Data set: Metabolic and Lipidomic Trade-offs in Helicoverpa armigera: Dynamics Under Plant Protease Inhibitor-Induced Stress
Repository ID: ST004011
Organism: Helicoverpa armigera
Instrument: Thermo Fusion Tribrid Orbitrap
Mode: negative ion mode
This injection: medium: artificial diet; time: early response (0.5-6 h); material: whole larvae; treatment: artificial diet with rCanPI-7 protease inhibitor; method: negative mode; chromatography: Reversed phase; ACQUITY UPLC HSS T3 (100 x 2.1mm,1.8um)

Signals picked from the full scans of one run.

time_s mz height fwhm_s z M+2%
648 616.5167 2.1e4 12 - -
648 756.4806 1.9e4 11 1 -
648 942.4714 1.9e4 14 - -
648 887.5198 1.9e4 18 - -
648 758.5352 1.8e4 19 - -
648 361.1634 1.7e4 7 - -
648 924.5152 1.1e4 27 - -
648 903.5249 1.0e4 25 - -
648 527.3386 9.7e3 25 - -
648 379.2690 9.7e3 21 - -
648 903.5823 8.9e3 9 - -
650 849.5507 6.3e4 11 - -
650 760.5146 5.9e4 25 1 -
650 887.5664 5.2e4 21 1 -
650 872.5664 5.1e4 14 1 -
650 882.5495 4.4e4 11 - -
650 762.5752 3.5e4 11 - -
650 752.5236 2.7e4 14 1 -
650 623.5270 2.6e4 14 - -
650 665.5490 2.5e4 21 1 -
650 613.4802 2.4e4 12 - -
650 790.4991 2.2e4 14 - -
650 815.5097 2.1e4 14 - -
650 377.2733 1.4e4 14 - -
650 769.5130 1.4e4 14 - -
650 622.5059 1.1e4 21 - -
650 447.3849 1.1e4 16 - -
650 778.5181 1.0e4 14 - -
652 765.5778 5.5e4 14 - -
652 842.5555 4.2e4 12 - -
654 772.4678 6.0e4 9 - -
654 918.4719 4.3e4 11 - -
654 605.5162 4.0e4 21 1 -
654 854.5185 3.8e4 18 - -
654 770.5347 3.1e4 14 1 -
654 615.4770 2.5e4 12 - -
654 563.4688 2.2e4 18 - -
654 692.5693 2.0e4 21 - -
656 812.5449 4.1e4 18 1 -
656 798.4686 2.9e4 7 - -
657 784.5516 4.5e4 19 1 -
657 720.2188 1.9e4 14 - -
659 714.4616 6.1e4 14 - -
659 750.5278 5.2e4 18 1 -
659 875.5670 5.1e4 12 1 -
659 737.5400 3.7e4 16 - -
659 691.5638 3.7e4 18 - -
659 688.5452 2.2e4 14 - -
659 589.3240 1.3e4 14 - -
661 844.5322 4.4e4 12 1 -
661 824.4855 3.8e4 9 - -
661 883.5401 3.6e4 11 1 -
661 840.5765 3.1e4 14 - -
661 798.4843 2.7e4 11 - -
661 944.4879 2.0e4 11 - -
661 854.5641 1.7e4 11 - -
663 740.5764 7.0e4 16 - -
663 857.5636 4.3e4 14 1 -
663 750.5450 4.3e4 12 1 -
663 740.4496 2.6e4 7 - -
663 606.5109 2.3e4 29 - -
663 726.5361 2.0e4 11 - -
663 699.5187 1.3e4 11 - -
664 837.5492 7.8e4 21 1 24
664 847.5706 1.8e4 11 - -
664 940.5428 1.6e4 29 - -
666 200.6405 5.6e4 18 - -
666 200.6422 4.1e4 7 - -
666 397.3694 4.0e4 25 1 -
666 200.8901 2.4e4 18 - -
666 932.5212 1.2e4 16 - -
666 603.4648 1.1e4 14 - -
668 557.4586 7.4e4 19 1 -
668 802.4720 1.1e4 18 - -
670 639.4319 9.0e4 14 1 12
670 673.4838 4.3e4 25 - -
670 207.1478 3.4e4 20 2 -
670 799.5615 2.8e4 11 - -
670 1182.7085 2.2e4 43 - -
670 913.5444 1.9e4 20 - -
670 207.3969 1.7e4 21 - -
670 200.8930 1.5e4 16 - -
670 329.2338 1.0e4 41 - -
671 828.5110 4.2e4 21 - -
671 710.5135 1.9e4 14 1 -
673 825.5806 7.9e4 16 - -
673 820.5467 6.8e4 23 - -
673 207.1447 6.3e4 23 2 -
673 802.6242 6.0e4 20 - -
673 803.6075 5.9e4 12 - -
673 203.8552 3.8e4 16 - -
673 623.4906 3.7e4 16 - -
673 207.3938 2.8e4 23 - -
673 802.6370 2.5e4 14 - -
673 200.6440 2.1e4 18 2 -
673 829.5043 2.1e4 20 - -
673 835.7106 1.9e4 16 - -
673 203.9767 1.9e4 16 - -
673 203.9828 1.8e4 16 - -
673 809.3613 1.7e4 12 - -
673 758.5809 1.6e4 11 - -
673 795.8569 1.4e4 20 - -
673 834.5263 1.3e4 23 - -
673 813.5515 1.1e4 21 - -
673 607.5154 9.1e3 30 - -
675 770.5805 7.7e4 14 1 19
675 829.5178 4.7e4 16 1 -
675 207.2706 2.9e4 16 - -
675 769.5573 2.5e4 12 - -
675 717.5792 2.4e4 12 1 -
675 934.6517 2.1e4 14 1 -
675 753.5161 1.6e4 14 - -
675 802.6473 1.4e4 18 - -
675 713.5168 1.0e4 20 - -
677 912.5383 2.3e4 25 - -
677 714.4820 1.4e4 13 - -
677 716.5459 1.4e4 9 - -
677 932.5584 1.2e4 23 - -
679 852.5782 6.9e4 16 1 -
679 889.5839 5.4e4 21 1 13
679 771.5298 1.5e4 16 - -
679 828.7190 1.3e4 14 - -
679 904.5975 1.2e4 13 - -
679 625.5077 1.1e4 7 - -
679 671.4692 1.0e4 23 1 -
679 807.5791 9.5e3 7 - -
679 736.5309 9.3e3 14 - -
679 835.6880 9.2e3 21 - -
680 796.5154 6.0e4 16 1 -
680 755.5445 5.8e4 13 - -
680 699.4992 5.4e4 21 1 -
680 821.5542 5.0e4 23 1 -
680 886.5373 3.9e4 18 1 39
680 845.5680 3.4e4 27 1 -
680 1181.7051 2.5e4 46 - -
680 860.5212 2.0e4 25 1 -
680 822.5294 1.7e4 23 - -
680 491.3602 1.2e4 57 - -
680 856.5768 1.2e4 16 - -
680 836.7174 1.1e4 12 - -
682 581.5167 6.4e4 14 - -
682 775.5495 3.7e4 14 - -
682 874.5814 3.3e4 14 1 -
682 931.5522 2.4e4 23 - -
682 764.5460 2.0e4 16 - -
682 674.4883 1.6e4 27 - -
682 779.5965 1.6e4 18 1 -
682 958.5388 1.3e4 18 - -
682 954.5245 1.3e4 16 - -
682 944.4878 9.3e3 11 - -
682 854.5215 9.2e3 16 - -
684 800.5930 7.3e4 14 1 -
684 675.5472 4.6e4 16 1 16
684 922.5798 3.4e4 18 1 20
684 1032.5400 3.3e4 14 1 -
684 690.5090 3.2e4 13 1 -
684 1006.5240 1.7e4 14 1 -
684 395.3901 1.6e4 11 - -
684 766.5043 1.3e4 11 - -
684 1100.5286 1.0e4 9 - -
684 799.6022 9.5e3 14 - -
686 700.5316 7.2e4 11 - -
686 705.5572 3.9e4 18 1 -
686 858.5470 2.5e4 13 - -
686 844.5698 2.3e4 13 - -
686 745.5055 1.1e4 27 - -
687 774.4825 1.8e4 11 - -
687 920.4893 1.7e4 9 - -
687 877.5843 1.4e4 20 1 -
687 810.5670 1.2e4 7 - -
687 927.5683 1.2e4 13 - -
687 856.5373 9.8e3 11 - -
689 828.6245 5.2e4 21 - -
689 716.5606 4.0e4 13 - -
689 860.5042 3.3e4 16 1 -
689 794.6029 3.0e4 11 - -
689 582.5381 2.4e4 11 - -
689 659.4386 2.2e4 11 1 -
689 764.5923 1.9e4 13 - -
689 650.4998 1.9e4 18 - -
689 781.5646 1.4e4 21 - -
689 412.3884 1.3e4 23 - -
691 578.5169 5.6e4 18 1 -
691 692.5094 2.7e4 18 1 -
691 536.5055 2.7e4 11 - -
691 818.5322 2.5e4 14 - -
691 840.5833 2.3e4 9 - -
691 871.5802 1.9e4 14 1 -
691 716.5744 1.8e4 11 - -
691 823.5202 1.5e4 16 - -
691 784.5979 9.2e3 11 - -
693 763.5522 4.3e4 20 - -
693 909.5562 3.8e4 21 1 -
693 718.5589 3.4e4 16 1 -
693 699.5468 3.4e4 16 1 -
693 644.5485 1.6e4 20 - -
693 687.5745 1.5e4 12 - -
693 475.4161 1.2e4 12 - -
695 872.4994 1.4e4 18 1 -
696 743.5805 7.7e4 14 - -
